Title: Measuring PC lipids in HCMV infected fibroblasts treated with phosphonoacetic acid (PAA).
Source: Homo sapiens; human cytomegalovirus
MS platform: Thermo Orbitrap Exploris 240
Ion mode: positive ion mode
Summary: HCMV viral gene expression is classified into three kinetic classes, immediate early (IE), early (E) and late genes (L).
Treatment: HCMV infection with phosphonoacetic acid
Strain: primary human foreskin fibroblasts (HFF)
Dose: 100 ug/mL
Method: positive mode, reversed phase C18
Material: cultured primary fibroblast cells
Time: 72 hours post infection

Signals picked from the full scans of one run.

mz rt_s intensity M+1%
327.1414 118 1.3e6 16
558.4210 124 1.1e6 29
616.4629 131 1.0e6 30
273.0910 151 1.1e6 -
315.1743 269 1.5e6 22
496.3396 276 9.2e6 28
480.3084 280 1.6e6 31
522.3552 282 7.1e6 30
256.2634 302 1.8e7 17
482.3240 308 2.7e6 27
524.3708 310 7.6e6 31
353.2662 310 1.1e6 18
282.2791 314 1.9e6 24
413.3237 321 8.9e6 23
391.3418 321 2.0e6 25
450.4152 321 1.2e6 26
492.4620 321 1.0e6 31
311.0980 327 1.9e6 -
439.3393 327 1.4e6 25
339.2869 331 7.4e6 21
237.0792 331 1.8e6 -
434.1694 331 1.7e6 27
317.3049 332 1.5e6 21
729.5637 332 1.1e6 48
284.2947 334 1.6e7 19
365.3026 338 3.7e6 18
755.5797 338 1.5e6 55
359.3157 338 1.5e6 -
343.3205 338 1.0e6 -
381.2976 339 4.6e6 24
341.3051 339 1.9e6 -
771.5744 339 1.7e6 53
825.6770 343 1.3e6 44
800.5945 346 1.1e6 -
413.2661 346 2.5e7 27
883.7188 346 1.2e6 -
441.3548 346 1.2e6 -
452.3641 349 2.0e6 -
436.3252 350 1.2e6 -
464.3732 351 2.4e7 33
279.1590 351 8.7e6 -
493.4079 353 1.9e7 -
805.5496 353 3.3e6 -
506.3838 353 1.9e6 -
450.3577 354 3.9e7 -
435.3216 354 3.6e6 -
371.3155 356 3.2e6 30
462.2007 356 1.5e6 41
430.2433 357 2.0e6 -
367.3185 357 1.7e6 -
820.5207 357 1.5e6 -
261.1485 357 1.3e6 -
757.5951 358 1.8e6 -
280.1623 358 1.6e6 -
798.5877 359 7.1e6 48
1153.7194 359 4.8e6 65
391.2843 360 1.5e8 26
803.5430 360 2.3e7 54
451.3611 360 1.2e7 -
819.5169 360 2.8e6 -
1175.7006 360 2.3e6 76
492.4045 361 6.0e7 -
478.3889 361 4.9e7 33
429.2401 361 7.2e6 -
494.4110 361 3.8e6 -
590.4331 364 2.0e6 34
489.3126 364 1.3e6 -
338.3417 365 7.7e6 22
650.4753 367 1.1e6 41
366.3730 368 4.3e6 -
776.5798 368 2.1e6 45
576.4173 369 1.3e6 -
769.4987 370 9.8e5 41
367.3764 371 1.1e6 17
1249.7384 372 1.5e6 83
1227.7566 372 1.3e6 70
676.4911 374 2.2e6 44
838.5592 374 1.9e6 52
843.5146 374 1.1e6 62
790.5594 377 9.9e5 59
857.5150 379 2.0e6 48
835.5329 379 1.2e6 50
852.5595 380 3.0e6 50
575.5032 380 1.7e6 37
876.5594 381 2.4e6 45
881.5148 381 9.5e5 66
1046.6596 382 9.5e6 59
1024.6776 382 8.4e6 55
726.5027 382 1.1e6 55
675.5434 383 1.5e7 41
697.5254 383 1.6e6 43
771.5146 383 1.2e6 44
766.5590 383 1.1e6 42
749.5311 383 9.5e5 36
902.5751 386 7.0e6 54
907.5306 386 3.7e6 44
625.5189 386 1.8e6 42
885.5485 386 1.5e6 58
929.5121 386 1.4e6 45
962.6345 386 1.0e6 53
690.5068 387 1.0e6 56
702.5071 388 3.0e6 44
819.5132 388 1.6e6 44
678.5066 389 3.8e7 43
792.5749 389 6.0e6 51
797.5302 389 5.1e6 43
339.2893 389 3.3e6 22
775.5479 389 3.0e6 55
700.4887 389 2.1e6 44
876.6687 389 1.6e6 57
834.6221 389 1.1e6 51
701.5591 390 2.3e7 44
723.5410 390 2.0e6 49
634.4806 390 1.1e6 38
1026.6926 390 9.5e5 45
884.6066 392 5.1e6 50
862.6246 392 4.5e6 47
240.2686 392 2.2e6 16
677.5594 394 1.2e6 -
728.5228 395 3.3e6 40
689.5591 395 9.3e6 45
854.5752 395 5.6e6 50
577.5188 395 3.3e6 45
859.5307 395 3.2e6 53
719.5694 395 2.2e6 44
837.5484 395 2.0e6 48
429.3725 395 1.7e6 25
878.5753 395 1.6e6 -
881.5123 395 1.1e6 47
818.5907 395 9.8e5 43
711.5407 396 9.6e5 40
704.5223 397 6.4e7 42
726.5043 397 3.2e6 48
862.4788 397 9.7e5 52
688.4911 398 1.5e6 41
266.2841 399 1.3e6 -
716.5222 400 1.2e6 -
880.5907 401 1.2e7 48
537.5351 401 1.1e7 41
638.6555 401 7.6e6 48
885.5461 401 5.8e6 57
624.6399 401 5.7e6 41
603.5344 401 5.3e6 43
462.1464 401 4.1e6 34
863.5641 401 3.9e6 52
445.1199 401 3.9e6 43
596.6088 401 1.9e6 38
429.0887 401 1.6e6 38
610.6243 401 1.6e6 44
907.5280 401 1.3e6 73
692.5223 402 8.0e6 44
766.5602 403 1.4e6 58
754.5384 404 5.2e6 43
909.5458 404 4.6e6 53
931.5282 404 1.1e6 42
904.5906 405 1.1e7 52
627.5344 405 3.7e6 50
887.5639 405 3.6e6 41
752.5203 405 2.9e6 45
730.5378 406 7.7e7 46
733.5467 406 1.7e6 -
738.5063 406 1.3e6 53
801.6921 406 1.1e6 -
700.5720 407 5.2e6 44
722.5516 407 2.5e6 46
682.5611 407 1.1e6 -
703.5745 408 4.9e8 43
725.5565 408 2.8e7 40
1406.1427 408 4.2e6 105
741.5298 408 3.8e6 68
1076.8417 408 2.4e6 36
1428.1257 408 1.7e6 70
1433.1045 408 1.5e6 84
1425.1211 408 1.4e6 -
1138.7552 408 1.0e6 105
804.5526 409 2.2e6 57
726.0585 409 1.7e6 -
1077.3439 409 1.1e6 76
793.5435 409 9.7e5 -
718.5378 410 2.7e7 42
861.5316 410 2.1e6 56
930.6063 410 1.5e6 64
776.5805 410 1.2e6 52
763.5317 411 2.8e6 -
784.5098 412 1.7e6 51
492.4772 414 2.5e6 36
510.4879 415 1.7e6 -
810.5264 416 1.2e6 57
728.5204 417 5.6e6 42
864.4951 417 1.1e6 37
706.5379 418 1.1e8 43
778.5359 418 1.3e6 -
714.5074 418 1.2e6 43
690.5067 419 1.4e7 34
729.5908 419 6.4e6 45
736.5862 419 2.4e6 43
712.4880 419 2.3e6 36
744.4939 419 1.0e6 43
727.5723 419 2.6e6 -
705.5905 420 3.5e7 -
240.2685 421 1.6e7 18
757.5570 421 1.4e7 -
911.5612 421 3.0e6 52
1438.0814 422 2.3e6 89
887.5607 422 1.9e6 -
706.5932 423 1.8e7 26
906.6064 423 1.5e7 69
882.6058 423 1.1e7 52
605.5498 423 6.0e6 52
865.5799 423 5.7e6 56
629.5497 423 5.2e6 51
889.5798 423 4.1e6 77
536.5032 423 3.2e6 -
518.4927 423 2.8e6 -
843.5857 423 1.5e6 -
756.5539 424 2.8e7 -
1464.0995 424 2.3e7 90
744.5535 424 1.7e7 46
762.5279 424 6.1e6 -
776.5908 424 5.0e6 62
1237.8149 424 3.7e6 70
762.6010 424 2.2e6 54
1488.0966 424 1.9e6 78
755.0379 424 1.7e6 -
732.5532 425 1.3e9 43
716.5223 425 7.8e7 47
754.5355 425 5.7e7 37
764.5220 425 2.8e7 54
717.5898 425 1.4e7 58
788.5436 425 7.7e6 37
770.5086 425 6.9e6 38
738.5049 425 6.0e6 37
836.5439 425 4.8e6 -
776.5443 425 3.3e6 26
932.6215 425 3.2e6 41
786.5032 425 2.7e6 -
890.5095 425 2.5e6 46
575.5031 425 2.4e6 -
792.6108 425 1.6e6 65
720.5537 426 1.9e7 41
369.3515 426 1.0e7 26
770.5693 426 7.2e6 50
794.5688 426 4.5e6 52
1474.0807 426 2.0e6 114
1496.0688 426 2.0e6 65
714.5431 426 1.1e6 -
678.5424 426 1.0e6 -
740.5220 427 4.7e7 44
1448.0681 427 3.2e6 104
762.5032 427 2.7e6 -
1472.0667 427 2.7e6 -
1486.0806 427 1.4e6 117
806.5690 428 1.9e7 60
1263.8298 428 1.5e7 78
1490.1152 428 1.0e7 87
814.5590 428 7.5e6 54
722.5123 428 5.8e6 48
837.5469 428 1.6e6 -
1501.0979 428 1.2e6 -
761.5782 429 1.0e7 14
908.6219 429 7.0e6 47
838.5594 429 3.7e6 58
631.5650 429 2.5e6 -
506.4930 429 1.8e6 -
972.7339 429 1.7e6 -
266.2841 430 8.5e6 23
1514.1145 430 1.7e6 112
891.5951 430 1.4e6 -
780.5513 431 1.3e7 54
790.5367 431 6.2e6 49
802.6072 431 1.8e6 -
758.5690 432 4.2e8 48
1516.1301 432 5.2e6 88
796.5256 432 2.7e6 -
916.5262 432 1.1e6 -
782.5692 433 8.5e7 47
1524.1001 433 1.8e6 79
842.6256 433 1.4e6 -
766.5379 434 3.4e7 47
788.5191 434 3.2e6 56
1540.1303 434 2.8e6 58
1548.1057 434 1.1e6 54
743.5416 435 3.6e6 -
690.5432 435 3.4e6 -
536.1652 435 3.1e6 49
804.5504 435 2.9e6 46
698.5120 435 1.1e6 -
790.5593 436 2.5e7 51
832.5848 436 1.0e7 54
812.5421 436 5.3e6 41
674.5120 437 3.3e6 49
1504.1303 437 1.4e6 84
1566.1458 437 1.1e6 72
728.6031 437 1.1e6 -
704.5569 437 1.0e6 -
742.5379 438 7.9e6 -
841.5779 438 1.2e6 -
891.6797 438 1.2e6 -
526.2926 438 9.5e5 -
746.5693 439 8.9e7 44
808.5848 439 5.4e7 49
731.6060 439 2.4e7 52
830.5666 439 1.9e6 59
429.2401 439 1.5e6 -
691.5465 439 1.4e6 -
821.5991 439 1.0e6 -
692.5587 439 7.7e6 38
502.2927 439 4.0e6 36
840.5749 440 2.8e6 -
753.5879 440 2.0e6 37
778.5352 440 1.9e6 40
692.5225 440 1.6e6 57
748.5280 441 1.7e7 50
770.5097 441 2.8e6 43
520.5086 444 3.8e7 37
538.5192 444 3.2e7 31
639.6395 444 7.4e6 48
794.6267 444 7.2e6 43
746.5104 444 5.2e6 57
625.6240 444 5.0e6 53
560.5011 444 2.7e6 45
611.6084 444 2.5e6 -
582.5567 444 2.3e6 49
597.5928 444 2.0e6 -
817.5782 444 1.3e6 -
435.3216 444 1.2e6 -
576.4751 444 1.1e6 -
724.5275 445 5.7e7 48
796.5851 445 4.7e6 55
700.5275 445 3.1e6 51
1132.7711 445 1.4e6 92
1154.7520 445 9.8e5 -
772.5848 446 5.5e7 47
680.4801 446 1.6e7 40
736.5427 446 1.1e7 61
716.5589 446 8.9e6 39
740.5199 446 5.9e6 39
1437.0707 446 2.3e6 -
1442.0566 446 2.1e6 73
757.6215 446 1.9e6 -
819.6587 446 1.4e6 -
1508.0976 446 1.2e6 99
734.5692 447 1.2e8 41
784.5848 447 9.8e7 50
718.5380 447 8.1e7 46
764.5738 447 8.0e7 54
750.5598 447 5.5e7 52
663.4534 447 4.5e7 47
722.5272 447 1.5e7 51
834.6003 447 8.3e6 57
774.5433 447 8.0e6 54
778.5903 447 2.6e6 47
707.4908 447 1.6e6 -
577.5184 447 1.5e6 -
778.5537 447 1.3e6 -
718.5741 448 3.9e7 44
816.5745 448 2.2e6 -
1478.1187 449 4.5e6 105
1494.1477 449 4.1e6 103
1484.1037 449 2.3e6 77
1500.0930 449 1.8e6 88
638.6562 449 1.0e6 -
1510.1211 450 5.7e6 94
666.6865 450 5.0e6 58
652.6711 450 3.2e6 50
1518.1479 450 2.6e6 89
772.5248 450 2.4e6 -
820.6421 450 2.3e6 46
1535.1190 450 2.2e6 -
1533.1652 450 2.1e6 -
1337.8662 450 2.0e6 116
1493.1356 450 1.5e6 -
1568.1622 450 1.4e6 -
1359.8487 450 1.2e6 -
1516.1303 450 1.0e6 -
750.5419 451 3.7e7 54
565.5664 451 8.6e6 36
1544.1611 451 4.3e6 119
1265.8455 451 3.9e6 70
742.5737 451 2.8e6 66
804.6222 451 2.2e6 -
783.6364 451 1.5e6 -
822.6010 451 1.5e6 -
861.7053 451 1.5e6 -
624.6401 451 1.4e6 -
760.5847 452 1.5e9 47
1520.1623 452 5.2e7 93
798.5404 452 4.9e6 38
1527.1159 452 4.1e6 -
1570.1771 452 3.2e6 -
603.5342 452 2.2e6 -
805.6260 452 2.0e6 -
845.6745 452 1.7e6 -
1495.0860 452 1.6e6 -
726.5020 452 1.4e6 -
712.4856 452 1.1e6 -
744.5537 453 1.3e8 43
1504.1301 453 1.5e7 89
748.5855 453 1.0e7 53
792.5895 453 5.9e6 42
